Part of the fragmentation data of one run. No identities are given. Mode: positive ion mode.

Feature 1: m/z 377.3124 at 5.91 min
over 33%:
157.0800	159.0961	375.2963	377.3134
8 to 33%:
249.1488	250.1565	235.1327	209.1151	251.1660	223.1312

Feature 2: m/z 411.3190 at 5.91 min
over 33%:
363.2957	197.1145	157.0805	409.3028	267.1609	409.2655	209.1141	391.2912	223.1326	268.1679

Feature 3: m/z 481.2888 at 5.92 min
over 33%:
481.2885	355.2160
8 to 33%:
356.2195
up to 8%:
373.2267	357.2225

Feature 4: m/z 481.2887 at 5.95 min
over 33%:
481.2883	355.2161
8 to 33%:
356.2194
up to 8%:
373.2283	357.2230

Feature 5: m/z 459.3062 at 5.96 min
over 33%:
315.2208	149.1105	191.0882
8 to 33%:
219.1942	245.1388	316.2246	107.0595	147.0949	163.1273	121.0768

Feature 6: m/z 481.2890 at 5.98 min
over 33%:
481.2885	355.2157
8 to 33%:
356.2186
up to 8%:
479.2678	479.3100	373.2264	357.2202	341.2000

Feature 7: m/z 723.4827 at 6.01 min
over 33%:
507.4013	467.3691	589.4816	508.4047
8 to 33%:
721.5237	468.3718	277.2037	590.4842	607.4933	313.2628

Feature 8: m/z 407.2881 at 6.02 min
over 33%:
199.0935	237.1123	265.1443	407.2884	281.1405	389.2767	173.0757	183.0974	263.1273
8 to 33%:
227.1265

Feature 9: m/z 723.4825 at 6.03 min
over 33%:
467.3687
8 to 33%:
468.3725	589.4821	721.5233	507.4012	277.2032	590.4852	607.4933	313.2631	508.4058

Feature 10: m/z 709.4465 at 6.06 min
over 33%:
611.4665	277.2038	612.4701
8 to 33%:
613.4803	351.2439	179.1239	151.0901	278.2078	161.1115	135.0934

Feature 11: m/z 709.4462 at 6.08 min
over 33%:
277.2035	611.4670	612.4702	151.0905	351.2448
8 to 33%:
613.4797	278.2070	179.1238	135.0936	161.1114

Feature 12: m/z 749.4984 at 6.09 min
over 33%:
533.4175	493.3851	633.4491	615.4974	534.4212
8 to 33%:
277.2039	634.4517	616.4997	731.4283	494.3889

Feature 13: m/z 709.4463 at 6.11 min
over 33%:
611.4659	277.2040	612.4696
8 to 33%:
351.2435	151.0899	613.4761	278.2069	147.0944	261.2083	121.0771

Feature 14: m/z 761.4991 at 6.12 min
over 33%:
491.3699	545.4178	613.4828	492.3735
8 to 33%:
546.4205	614.4874	277.2029	531.4023	263.2240	337.2641

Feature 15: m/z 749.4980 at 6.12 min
over 33%:
493.3852	633.4484	494.3888
8 to 33%:
615.4973	731.4289	634.4513	533.4185	277.2028	616.5012	732.4325

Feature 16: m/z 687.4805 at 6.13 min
over 33%:
687.4817
8 to 33%:
685.4637	335.2099	391.2409
up to 8%:
684.4517	336.2123	275.1887	277.2030	589.4768	375.2454

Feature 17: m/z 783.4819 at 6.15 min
over 33%:
685.5023	686.5065	783.4811
8 to 33%:
184.0548	651.4603	687.5057	635.4676	667.4912	513.3546
up to 8%:
567.3992

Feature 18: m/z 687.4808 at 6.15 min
over 33%:
687.4818
8 to 33%:
335.2112	685.4642
up to 8%:
391.2387	336.2159	684.4522	392.2439	375.2403	587.3931	277.2011

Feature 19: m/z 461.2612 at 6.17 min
over 33%:
461.2617	353.1996
8 to 33%:
354.2029
up to 8%:
355.2079

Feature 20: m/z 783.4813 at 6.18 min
over 33%:
685.5027	783.4811	686.5042
8 to 33%:
184.0541	611.3328	635.4650	513.3507	651.4634	653.4750	687.5086

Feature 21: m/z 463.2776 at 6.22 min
over 33%:
463.2771	355.2156
up to 8%:
356.2195	373.2255	131.0228	357.2238

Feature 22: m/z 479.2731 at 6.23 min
over 33%:
479.2706
8 to 33%:
355.2166
up to 8%:
356.2195	477.2915	176.0489	339.2114	338.2132	223.0653	373.2313	315.2164

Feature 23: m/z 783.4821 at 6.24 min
over 33%:
184.0545	685.5016	783.4810	686.5062
8 to 33%:
651.4609	463.2776	749.4341	611.3320	513.3535	599.5015

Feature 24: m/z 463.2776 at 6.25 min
over 33%:
463.2771	355.2159
8 to 33%:
356.2191
up to 8%:
373.2261	131.0229	357.2219

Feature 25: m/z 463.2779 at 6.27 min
over 33%:
463.2773	355.2158
8 to 33%:
356.2187
up to 8%:
131.0231	357.2212	373.2272

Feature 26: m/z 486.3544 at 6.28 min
over 33%:
315.2210	149.1106
8 to 33%:
191.0883	316.2244	219.1947	109.0390	245.1386
up to 8%:
135.0940	163.1286	121.0769

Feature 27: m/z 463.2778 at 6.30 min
over 33%:
463.2771
8 to 33%:
355.2153	356.2190
up to 8%:
357.2278	131.0229	373.2339

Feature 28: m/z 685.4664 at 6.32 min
over 33%:
685.4668	589.4814
8 to 33%:
590.4844	277.2030	683.4444	337.2625	313.2623	335.2109	317.1979
up to 8%:
351.2448

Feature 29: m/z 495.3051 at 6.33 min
over 33%:
495.3046
8 to 33%:
355.2161
up to 8%:
356.2205	353.2012	493.2864	463.2753	373.2284	493.3243	163.0523	357.2253

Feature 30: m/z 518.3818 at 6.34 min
over 33%:
315.2209
8 to 33%:
149.1107	316.2239	191.0879	219.1948	245.1386
up to 8%:
231.1221	125.1080	135.0939	147.0949

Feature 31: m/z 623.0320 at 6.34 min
over 33%:
623.0328	540.0037
8 to 33%:
477.9845	558.0142	393.9643	475.9901	455.9809	415.9663	541.0092	413.9713

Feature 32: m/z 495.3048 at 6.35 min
over 33%:
495.3045
8 to 33%:
355.2160
up to 8%:
356.2195	463.2757	373.2299	357.2214	493.2858

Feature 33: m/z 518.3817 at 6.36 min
over 33%:
315.2211
8 to 33%:
149.1108	316.2246	191.0883	219.1944	245.1387
up to 8%:
125.1086	163.1277	147.0949	231.1218

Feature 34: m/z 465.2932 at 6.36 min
over 33%:
465.2932
8 to 33%:
357.2320	463.2779
up to 8%:
358.2364	355.2158	131.0225	359.2367	356.2261	376.2492	375.2423

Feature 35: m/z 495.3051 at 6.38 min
over 33%:
495.3044	355.2159
8 to 33%:
356.2192
up to 8%:
357.2235	373.2276	463.2804

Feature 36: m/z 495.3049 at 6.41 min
over 33%:
495.3047	355.2155
8 to 33%:
356.2184
up to 8%:
357.2227	373.2274

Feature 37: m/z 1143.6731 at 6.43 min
over 33%:
1143.6736
up to 8%:
741.4065	613.3221	869.4880	553.3359	997.5825	671.4843	742.4102	998.5795	870.4943

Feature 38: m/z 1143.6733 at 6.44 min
over 33%:
1143.6735
up to 8%:
741.4072	553.3317	613.3199	869.4902	997.5756	998.5772	681.4185	870.4926	1141.6649

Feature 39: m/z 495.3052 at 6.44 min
over 33%:
495.3051	355.2173
8 to 33%:
357.2322	356.2188
up to 8%:
493.3543	373.2225	463.2750	358.2313	282.2637	300.2708

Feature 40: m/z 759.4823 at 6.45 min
over 33%:
661.5021	759.4811	662.5065	531.4015
8 to 33%:
498.3756	489.3514	587.3307	599.5006	611.4658	671.5213

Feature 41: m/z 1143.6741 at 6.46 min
over 33%:
1143.6735
up to 8%:
741.4022	997.5787	613.3208	553.3348	869.4918	870.4930	998.5795	1141.6552	742.4077

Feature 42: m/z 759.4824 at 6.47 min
over 33%:
661.5022	759.4805	662.5056	531.4030	599.5039	498.3766
8 to 33%:
671.5245	611.4644	587.3296	493.3818

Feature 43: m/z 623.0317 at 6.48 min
over 33%:
623.0312	540.0040
8 to 33%:
558.0152	477.9850	455.9829	475.9889	393.9624	413.9688	415.9659	541.0056

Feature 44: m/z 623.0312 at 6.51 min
over 33%:
623.0311	540.0038
8 to 33%:
477.9842	558.0156	393.9632	475.9907	415.9655	455.9829	413.9719	541.0082

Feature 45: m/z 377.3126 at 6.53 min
over 33%:
157.0800	377.3113	159.0952
8 to 33%:
149.1125	158.0834	171.0953	250.1562	375.3015
up to 8%:
107.0592	155.0689

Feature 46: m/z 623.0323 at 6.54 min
over 33%:
623.0315	540.0035
8 to 33%:
477.9860	558.0156	393.9640	455.9816	475.9896	413.9718	415.9647	331.9424

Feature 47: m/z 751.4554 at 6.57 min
over 33%:
653.4752	654.4794	751.4544
8 to 33%:
635.4648	655.4853	651.4568	636.4711
up to 8%:
495.3983	733.4429	617.4521

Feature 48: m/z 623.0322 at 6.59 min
over 33%:
623.0320	540.0041	477.9822
8 to 33%:
558.0173	393.9637	475.9907	455.9806	413.9688	415.9652	541.0035

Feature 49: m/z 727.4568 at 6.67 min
over 33%:
293.1993	629.4771	573.4877	630.4785
8 to 33%:
491.3665	531.4020	613.4810	631.4953	277.2019	611.4622

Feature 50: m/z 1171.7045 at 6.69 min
over 33%:
1171.7073
up to 8%:
641.3486	769.4393	897.5251	1025.6027	553.3312	1026.6122	898.5243	1169.6884	1027.6279

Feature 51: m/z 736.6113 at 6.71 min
over 33%:
736.6104	474.3757
8 to 33%:
498.3758	236.1349	475.3788	599.5032
up to 8%:
499.3787	456.3637	480.3647	461.2021

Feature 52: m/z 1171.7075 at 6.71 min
over 33%:
1171.7081
up to 8%:
1025.6184	553.3289	897.5214	641.3534	769.4340	1169.6877	770.4468	425.2474	741.4563

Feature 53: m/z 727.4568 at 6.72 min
over 33%:
629.4752	630.4797	589.4808	727.4556	277.2043	293.1982	613.4819
8 to 33%:
611.4634	612.4669	184.0540

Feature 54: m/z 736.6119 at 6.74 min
over 33%:
736.6116	474.3759
8 to 33%:
236.1350	498.3767	475.3799	599.5032
up to 8%:
456.3669	480.3659	499.3792	467.3728

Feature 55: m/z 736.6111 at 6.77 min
over 33%:
736.6107	474.3742
8 to 33%:
498.3753	475.3780	236.1344
up to 8%:
599.5031	456.3646	499.3774	480.3647	500.3842

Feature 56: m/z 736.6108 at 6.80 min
over 33%:
736.6108	474.3754
8 to 33%:
498.3738	475.3764	236.1339
up to 8%:
599.5009	499.3805	480.3656	456.3625	461.2011

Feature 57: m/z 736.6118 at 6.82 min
over 33%:
736.6106	474.3758
8 to 33%:
236.1347	498.3752	475.3790	733.5485
up to 8%:
456.3614	499.3795	480.3647	599.4998

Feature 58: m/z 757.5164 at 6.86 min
over 33%:
599.5024	757.5189	600.5037
8 to 33%:
575.5042	184.0546	263.2235	573.4856	337.2648	754.4686	656.5005

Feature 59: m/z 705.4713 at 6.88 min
over 33%:
467.3675	507.4031	508.4049
8 to 33%:
468.3747	313.2622	149.1096	589.4886	277.2010	154.9886	259.1924

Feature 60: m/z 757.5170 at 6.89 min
over 33%:
599.5038	757.5193	600.5045
8 to 33%:
575.5017	754.4731	656.4925	184.0538	573.4912	597.4862	263.2227

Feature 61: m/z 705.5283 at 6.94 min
over 33%:
705.5308
8 to 33%:
467.3693	367.2375	423.2643	507.4006	355.0609	293.1994
up to 8%:
703.5084	299.0508	109.0750

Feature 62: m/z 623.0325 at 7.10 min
over 33%:
623.0323	540.0045
8 to 33%:
477.9857	558.0171	393.9631	455.9833	475.9884	351.9494	415.9653	413.9719

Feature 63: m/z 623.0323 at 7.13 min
over 33%:
623.0310	540.0039
8 to 33%:
477.9841	558.0146	455.9809	475.9905	393.9636	415.9630	413.9691	351.9519

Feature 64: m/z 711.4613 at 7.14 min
over 33%:
575.5017
8 to 33%:
613.4844	614.4868	277.2037
up to 8%:
599.5016	95.0583	263.2238	337.2643	179.1247	278.2046

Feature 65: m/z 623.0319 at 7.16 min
over 33%:
623.0311	540.0043
8 to 33%:
477.9854	558.0143	393.9644	475.9893	455.9819	331.9437	413.9720	415.9647

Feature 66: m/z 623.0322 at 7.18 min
over 33%:
623.0327	540.0038
8 to 33%:
477.9861	558.0170	475.9893	455.9855	393.9642	413.9726	331.9466	415.9646

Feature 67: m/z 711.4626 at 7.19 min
over 33%:
575.5031
8 to 33%:
277.2025	613.4805	599.5028	614.4823
up to 8%:
643.5266	109.0764	263.2263	239.2192	149.1095

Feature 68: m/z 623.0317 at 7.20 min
over 33%:
623.0320	540.0046	558.0161
8 to 33%:
477.9853	455.9843	475.9873	393.9629	331.9453	541.0051	415.9651

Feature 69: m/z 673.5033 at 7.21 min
over 33%:
673.5056
8 to 33%:
335.2079
up to 8%:
391.2395	671.4772	575.5006	576.5090	573.4965	340.2793	671.4427	561.4825

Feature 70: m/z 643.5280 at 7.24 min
over 33%:
640.4418	640.9458	643.5282	641.4515
8 to 33%:
641.9523
up to 8%:
640.3725	184.8771	311.1382	335.0876	206.0337

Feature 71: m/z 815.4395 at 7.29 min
over 33%:
815.4377
8 to 33%:
459.2083	427.1830	441.2017	445.1929	644.5336	643.5272
up to 8%:
444.1959	440.2032	433.2124

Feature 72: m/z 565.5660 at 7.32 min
over 33%:
310.3005	282.2678
8 to 33%:
327.3282	311.3038	299.2939	283.2703	281.2820	309.3159	565.5653
up to 8%:
328.3280

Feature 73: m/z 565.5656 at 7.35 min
over 33%:
282.2671	310.3001
8 to 33%:
299.2949	327.3274	309.3130	311.3026	283.2693	281.2831	565.5662
up to 8%:
328.3324

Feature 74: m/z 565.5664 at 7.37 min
over 33%:
282.2666	310.3004	299.2937
8 to 33%:
311.3022	283.2697	309.3155	281.2824	327.3264	565.5640
up to 8%:
300.2977

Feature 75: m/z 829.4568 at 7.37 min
over 33%:
829.4551
8 to 33%:
459.2089	441.1990	433.2107	460.2103	458.2152	440.2010
up to 8%:
353.1952	442.2081	343.2155

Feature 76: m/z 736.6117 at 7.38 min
over 33%:
736.6087	474.3769
8 to 33%:
498.3787	236.1319	597.4860	163.9876	475.3801	695.4725	599.5005	575.5012

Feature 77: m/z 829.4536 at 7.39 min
over 33%:
829.4541
8 to 33%:
459.2099	441.1980	353.1978	433.2124	460.2147
up to 8%:
458.2137	442.2010	440.2013	329.1989

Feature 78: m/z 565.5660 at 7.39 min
over 33%:
282.2670	310.3002
8 to 33%:
299.2943	283.2706	327.3268	311.3045	281.2831	309.3165
up to 8%:
328.3297	565.5691

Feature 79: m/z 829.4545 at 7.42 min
over 33%:
829.4534	459.2107
8 to 33%:
441.1982	458.2135	460.2132	440.2047
up to 8%:
433.2123	353.1989	442.2027	329.1976

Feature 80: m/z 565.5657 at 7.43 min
over 33%:
310.3011	282.2672
8 to 33%:
299.2961	309.3152	327.3289	283.2697	311.3057	281.2816	565.5645	328.3292

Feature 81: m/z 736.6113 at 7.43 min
over 33%:
736.6129
8 to 33%:
474.3762	733.4382	236.1349	163.9885	575.5011	120.9416	621.4855	597.4852	475.3793

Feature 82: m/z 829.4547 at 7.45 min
over 33%:
829.4547	459.2084	441.1983
8 to 33%:
433.2122	353.1985	440.2057
up to 8%:
458.2149	442.1987	343.2087	329.1931

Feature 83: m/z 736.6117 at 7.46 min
over 33%:
736.6107	474.3748
8 to 33%:
733.4403	621.4852	498.3752	475.3791	163.9868	597.4837	236.1359	734.4447

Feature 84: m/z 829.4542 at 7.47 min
over 33%:
829.4533	459.2094	441.1984
8 to 33%:
433.2115	458.2119	460.2097
up to 8%:
353.1994	440.2016	442.2044	343.2139

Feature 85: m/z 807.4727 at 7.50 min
over 33%:
365.2223	393.2179	146.9598	621.4875	804.5536	437.2264	805.5588	622.4912
8 to 33%:
419.2163	789.4583

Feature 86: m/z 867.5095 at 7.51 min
over 33%:
393.2183	365.2218	789.4614
8 to 33%:
437.2256	419.2152	790.4656	394.2236	551.2255	788.4625	366.2269

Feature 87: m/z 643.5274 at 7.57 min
over 33%:
643.5260
8 to 33%:
640.4089	640.4482	641.4218	339.2834	162.0312
up to 8%:
205.0500	123.0198	104.0798	641.3660

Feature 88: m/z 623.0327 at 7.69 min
over 33%:
623.0309	540.0034	477.9861	558.0151
8 to 33%:
475.9937	393.9622	455.9801	413.9688	415.9641	351.9493

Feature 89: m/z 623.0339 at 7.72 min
over 33%:
623.0300	540.0052
8 to 33%:
477.9855	558.0186	455.9845	393.9641	413.9663	415.9637	475.9868	331.9459

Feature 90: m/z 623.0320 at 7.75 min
over 33%:
623.0325	540.0045	477.9875
8 to 33%:
558.0143	475.9919	393.9637	415.9704	413.9686	455.9827	289.9314

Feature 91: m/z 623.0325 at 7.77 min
over 33%:
623.0330	540.0044	477.9839
8 to 33%:
558.0183	393.9657	475.9894	455.9817	415.9678	331.9468
up to 8%:
413.9652

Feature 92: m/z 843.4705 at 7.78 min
over 33%:
843.4708
8 to 33%:
473.2267	441.2014	459.2080	472.2274
up to 8%:
106.9633	474.2441	184.0536	206.0251	343.2180

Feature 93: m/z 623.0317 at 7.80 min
over 33%:
623.0311	540.0042
8 to 33%:
477.9862	558.0136	475.9901	455.9823	393.9622	415.9647	331.9410	413.9648

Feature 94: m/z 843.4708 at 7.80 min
over 33%:
843.4732	473.2289
8 to 33%:
441.1949	459.2068	106.9625	353.1926
up to 8%:
190.9709	447.2280	184.0515	416.2041

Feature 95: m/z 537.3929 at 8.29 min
over 33%:
537.3936
8 to 33%:
282.2702	184.9621	176.0459	535.3331	283.2698	104.0821
up to 8%:
311.2893	299.2948	134.0003

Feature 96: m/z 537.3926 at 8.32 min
over 33%:
537.3930
8 to 33%:
184.9614	282.2671
up to 8%:
176.0454	200.9585	283.2555	206.0290	363.7838	162.0287	341.1913

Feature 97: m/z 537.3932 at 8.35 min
over 33%:
537.3912
8 to 33%:
282.2681
up to 8%:
176.0458	299.2962	206.0285	184.9604	281.2845	351.1736	162.0287	252.9527

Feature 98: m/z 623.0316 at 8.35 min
over 33%:
623.0320	540.0024	477.9851	558.0181
8 to 33%:
393.9659	455.9815	475.9881	457.9735	621.4253	620.4373

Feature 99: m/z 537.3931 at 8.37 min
over 33%:
537.3906
8 to 33%:
282.2637	176.0466	184.9621	535.3215	133.9987	318.7846
up to 8%:
283.2666	206.0241	322.0375

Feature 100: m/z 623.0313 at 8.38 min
over 33%:
623.0302	540.0032
8 to 33%:
558.0166	477.9851	475.9912	415.9730	455.9832	541.0081	393.9656	413.9706

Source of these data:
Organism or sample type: Ramaria formosa
Acquired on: impact HD
Setting: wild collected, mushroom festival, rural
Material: mushroom fruiting body tissue
Extract: methanol
Data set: Mount Pisgah Mushrooms 2019 Samples
Tags: Mushrooms, Mount Pisgah
Repository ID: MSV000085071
